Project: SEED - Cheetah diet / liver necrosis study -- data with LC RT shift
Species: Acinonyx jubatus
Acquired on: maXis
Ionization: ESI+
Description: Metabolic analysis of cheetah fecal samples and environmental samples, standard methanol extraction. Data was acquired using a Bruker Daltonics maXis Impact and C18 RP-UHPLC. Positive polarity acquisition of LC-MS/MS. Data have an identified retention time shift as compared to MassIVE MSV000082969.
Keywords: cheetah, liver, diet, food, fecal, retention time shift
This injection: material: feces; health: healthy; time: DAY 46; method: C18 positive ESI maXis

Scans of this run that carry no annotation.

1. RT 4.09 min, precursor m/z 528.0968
mz 255.0666 intens 18
mz 256.0700 intens 3
mz 274.0392 intens 33
mz 275.0430 intens 3
mz 277.0477 intens 100
mz 278.0522 intens 10
mz 283.0440 intens 24
mz 284.0466 intens 3
mz 293.0142 intens 4
mz 295.0573 intens 2
mz 311.0250 intens 4
mz 329.0339 intens 7
mz 330.0360 intens 1
mz 335.2418 intens 1

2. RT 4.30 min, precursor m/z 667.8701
mz 86.0974 intens 5
mz 155.0838 intens 6
mz 158.0992 intens 5
mz 169.1360 intens 8
mz 183.1470 intens 13
mz 197.1287 intens 6
mz 211.1414 intens 8
mz 229.1566 intens 100
mz 230.1554 intens 17
mz 241.1005 intens 5
mz 259.0999 intens 9
mz 308.1951 intens 7
mz 469.2034 intens 5
mz 666.3079 intens 5

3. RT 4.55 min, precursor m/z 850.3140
mz 126.0226 intens 3
mz 271.0605 intens 24
mz 309.0097 intens 4
mz 339.2681 intens 8
mz 340.2755 intens 4
mz 345.0304 intens 4
mz 363.0451 intens 5
mz 464.2835 intens 100
mz 465.2865 intens 33
mz 466.2834 intens 10
mz 482.2932 intens 10
mz 579.0594 intens 10
mz 580.0605 intens 3
mz 597.0770 intens 5

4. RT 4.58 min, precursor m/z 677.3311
mz 183.1114 intens 8
mz 201.1232 intens 7
mz 231.1003 intens 11
mz 271.0600 intens 100
mz 272.0627 intens 17
mz 312.1618 intens 9
mz 330.1697 intens 5
mz 344.1827 intens 4
mz 353.2520 intens 4
mz 502.2321 intens 7
mz 503.2303 intens 4
mz 520.2395 intens 14
mz 538.2490 intens 41
mz 539.2574 intens 8

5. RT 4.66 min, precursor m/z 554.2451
mz 123.1178 intens 3
mz 148.0063 intens 3
mz 175.1204 intens 3
mz 192.0887 intens 3
mz 395.2636 intens 3
mz 475.3405 intens 4
mz 502.2614 intens 5
mz 518.2247 intens 5
mz 536.2335 intens 11
mz 537.2412 intens 4
mz 538.2946 intens 3
mz 551.3539 intens 6
mz 552.3684 intens 4
mz 554.2455 intens 100

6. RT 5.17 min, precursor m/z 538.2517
mz 123.1196 intens 1
mz 126.0213 intens 2
mz 161.1330 intens 3
mz 209.0775 intens 1
mz 485.1862 intens 1
mz 502.2343 intens 10
mz 503.2391 intens 3
mz 504.2594 intens 1
mz 520.2436 intens 20
mz 521.2411 intens 7
mz 522.2437 intens 2
mz 535.3122 intens 1
mz 535.3510 intens 2
mz 538.2515 intens 100

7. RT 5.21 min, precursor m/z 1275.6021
mz 109.0277 intens 29
mz 127.0414 intens 5
mz 141.0209 intens 5
mz 169.0502 intens 100
mz 170.0521 intens 16
mz 211.0607 intens 12
mz 271.0802 intens 25
mz 331.1025 intens 48
mz 332.1068 intens 9
mz 421.3455 intens 12
mz 439.3612 intens 15
mz 440.3547 intens 9
mz 457.3700 intens 8
mz 597.3787 intens 6

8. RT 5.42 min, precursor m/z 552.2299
mz 357.2806 intens 21
mz 395.2260 intens 70
mz 396.2328 intens 17
mz 413.2370 intens 100
mz 414.2392 intens 36
mz 431.2458 intens 37
mz 449.2529 intens 14
mz 493.1937 intens 71
mz 494.1928 intens 34
mz 511.2037 intens 97
mz 512.2103 intens 21
mz 529.2140 intens 83
mz 530.2200 intens 21
mz 547.2269 intens 19

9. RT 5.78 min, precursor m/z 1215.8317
mz 435.2502 intens 4
mz 805.5294 intens 2
mz 806.5316 intens 1
mz 819.5073 intens 11
mz 820.5112 intens 10
mz 821.5229 intens 90
mz 822.5275 intens 46
mz 823.5384 intens 100
mz 824.5411 intens 49
mz 825.5425 intens 15
mz 826.5428 intens 5
mz 827.5358 intens 3
mz 828.5463 intens 1
mz 1215.8234 intens 2

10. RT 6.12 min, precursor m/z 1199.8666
mz 357.2798 intens 1
mz 415.2831 intens 100
mz 416.2865 intens 26
mz 417.2895 intens 4
mz 433.2938 intens 12
mz 434.2973 intens 3
mz 608.4194 intens 1
mz 807.5746 intens 17
mz 808.5780 intens 10
mz 809.5815 intens 2

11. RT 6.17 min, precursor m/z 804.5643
mz 355.2647 intens 3
mz 357.2803 intens 24
mz 358.2834 intens 6
mz 373.2747 intens 2
mz 411.2666 intens 3
mz 413.2674 intens 100
mz 414.2706 intens 26
mz 415.2826 intens 88
mz 416.2861 intens 16
mz 417.2906 intens 2
mz 433.2932 intens 11
mz 434.2977 intens 2
mz 608.4181 intens 3
mz 608.9213 intens 2

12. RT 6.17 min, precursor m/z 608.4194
mz 355.2632 intens 11
mz 357.2801 intens 100
mz 358.2833 intens 31
mz 401.2519 intens 10
mz 410.2581 intens 26
mz 410.7591 intens 10
mz 411.2647 intens 11
mz 429.2329 intens 41
mz 430.2362 intens 13
mz 431.2453 intens 22
mz 447.2435 intens 53
mz 448.2466 intens 15
mz 449.2579 intens 25
mz 465.2517 intens 9

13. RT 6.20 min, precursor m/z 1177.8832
mz 339.2686 intens 6
mz 340.2718 intens 2
mz 355.2645 intens 2
mz 357.2798 intens 100
mz 358.2829 intens 26
mz 359.2873 intens 3
mz 373.2745 intens 3
mz 374.2752 intens 2
mz 375.2918 intens 15
mz 376.2942 intens 5
mz 393.3005 intens 2
mz 767.5814 intens 2
mz 785.5953 intens 10
mz 786.5980 intens 4

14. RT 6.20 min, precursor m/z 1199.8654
mz 413.2667 intens 32
mz 414.2696 intens 8
mz 415.2825 intens 100
mz 416.2877 intens 28
mz 417.2926 intens 4
mz 433.2942 intens 15
mz 434.2899 intens 3
mz 805.5627 intens 1
mz 807.5759 intens 15
mz 808.5829 intens 9
mz 809.5714 intens 3

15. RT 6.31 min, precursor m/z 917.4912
mz 917.4859 intens 100

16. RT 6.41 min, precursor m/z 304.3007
mz 91.0547 intens 100
mz 92.0578 intens 9
mz 105.0677 intens 7
mz 212.2367 intens 99
mz 213.2426 intens 15
mz 302.3040 intens 5
mz 304.2981 intens 88

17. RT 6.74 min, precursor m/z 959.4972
mz 169.0512 intens 3
mz 959.5016 intens 100

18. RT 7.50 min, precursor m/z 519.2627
mz 433.1618 intens 5
mz 481.3692 intens 9
mz 482.3724 intens 5
mz 517.3687 intens 5
mz 519.2664 intens 100

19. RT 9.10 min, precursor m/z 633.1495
mz 123.0420 intens 6
mz 163.0738 intens 4
mz 167.0549 intens 3
mz 184.8885 intens 6
mz 223.0602 intens 7
mz 224.0657 intens 4
mz 225.0446 intens 8
mz 237.1085 intens 4
mz 355.0698 intens 6
mz 356.0752 intens 8
mz 357.0686 intens 15
mz 358.0687 intens 4
mz 631.4681 intens 4
mz 633.1522 intens 100

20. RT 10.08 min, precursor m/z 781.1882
mz 191.0658 intens 5
mz 197.0804 intens 4
mz 209.0797 intens 5
mz 267.0000 intens 5
mz 277.1732 intens 4
mz 283.1143 intens 4
mz 285.0134 intens 4
mz 356.0742 intens 5
mz 357.0663 intens 6
mz 360.0251 intens 5
mz 372.1030 intens 4
mz 778.5972 intens 4
mz 781.1870 intens 100

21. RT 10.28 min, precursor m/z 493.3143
mz 95.0864 intens 7
mz 121.0635 intens 9
mz 191.0748 intens 8
mz 193.0841 intens 11
mz 195.0968 intens 5
mz 209.0800 intens 14
mz 219.0956 intens 7
mz 225.0709 intens 6
mz 318.7934 intens 17
mz 408.7897 intens 10
mz 426.7995 intens 7
mz 491.2216 intens 6
mz 491.2971 intens 8
mz 493.3157 intens 100

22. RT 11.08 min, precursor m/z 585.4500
mz 80.9499 intens 5
mz 107.9645 intens 4
mz 121.0620 intens 6
mz 123.0422 intens 5
mz 137.0587 intens 8
mz 181.0840 intens 4
mz 237.1146 intens 4
mz 249.1197 intens 5
mz 251.0927 intens 4
mz 529.3856 intens 7
mz 582.3763 intens 10
mz 583.2829 intens 4
mz 583.3702 intens 8
mz 585.4482 intens 100

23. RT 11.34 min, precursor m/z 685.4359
mz 685.2719 intens 1
mz 685.4363 intens 100

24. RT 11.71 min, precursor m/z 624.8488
mz 158.9638 intens 3
mz 216.9239 intens 2
mz 226.9532 intens 4
mz 393.9761 intens 2
mz 413.9720 intens 3
mz 455.9886 intens 3
mz 475.9940 intens 5
mz 477.9850 intens 3
mz 540.0060 intens 13
mz 541.0084 intens 2
mz 558.0148 intens 5
mz 622.0284 intens 100
mz 622.4291 intens 3
mz 623.0336 intens 17

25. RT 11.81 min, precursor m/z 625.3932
mz 123.0406 intens 5
mz 158.9652 intens 10
mz 181.0843 intens 4
mz 216.9244 intens 5
mz 226.9502 intens 8
mz 237.1098 intens 5
mz 351.9606 intens 5
mz 477.9874 intens 6
mz 540.0077 intens 13
mz 558.0140 intens 6
mz 622.0284 intens 100
mz 623.0323 intens 33
mz 623.3820 intens 6
mz 625.3934 intens 31

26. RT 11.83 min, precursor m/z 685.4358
mz 90.9794 intens 6
mz 123.0397 intens 4
mz 158.9637 intens 10
mz 181.0846 intens 3
mz 195.0972 intens 3
mz 206.8978 intens 4
mz 209.0784 intens 6
mz 219.9255 intens 3
mz 226.9527 intens 10
mz 253.1053 intens 3
mz 295.1521 intens 3
mz 683.4138 intens 4
mz 683.6230 intens 5
mz 685.4363 intens 100

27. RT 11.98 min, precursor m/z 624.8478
mz 158.9656 intens 4
mz 216.9243 intens 6
mz 218.9186 intens 3
mz 226.9523 intens 8
mz 351.9583 intens 2
mz 393.9714 intens 2
mz 413.9785 intens 3
mz 475.9886 intens 2
mz 476.9987 intens 2
mz 477.9884 intens 5
mz 540.0039 intens 11
mz 558.0179 intens 4
mz 622.0289 intens 100
mz 623.0330 intens 17

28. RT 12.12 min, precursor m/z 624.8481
mz 90.9758 intens 2
mz 158.9646 intens 3
mz 216.9234 intens 6
mz 226.9529 intens 10
mz 393.9701 intens 2
mz 413.9760 intens 2
mz 415.9720 intens 2
mz 455.9920 intens 3
mz 475.9899 intens 3
mz 477.9939 intens 5
mz 540.0082 intens 14
mz 558.0132 intens 3
mz 622.0291 intens 100
mz 623.0331 intens 18

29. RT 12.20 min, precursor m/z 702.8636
mz 90.9781 intens 10
mz 158.9653 intens 17
mz 226.9517 intens 100
mz 280.8940 intens 16
mz 282.8942 intens 8
mz 294.9383 intens 9
mz 306.8899 intens 7
mz 362.9267 intens 10
mz 416.8711 intens 5
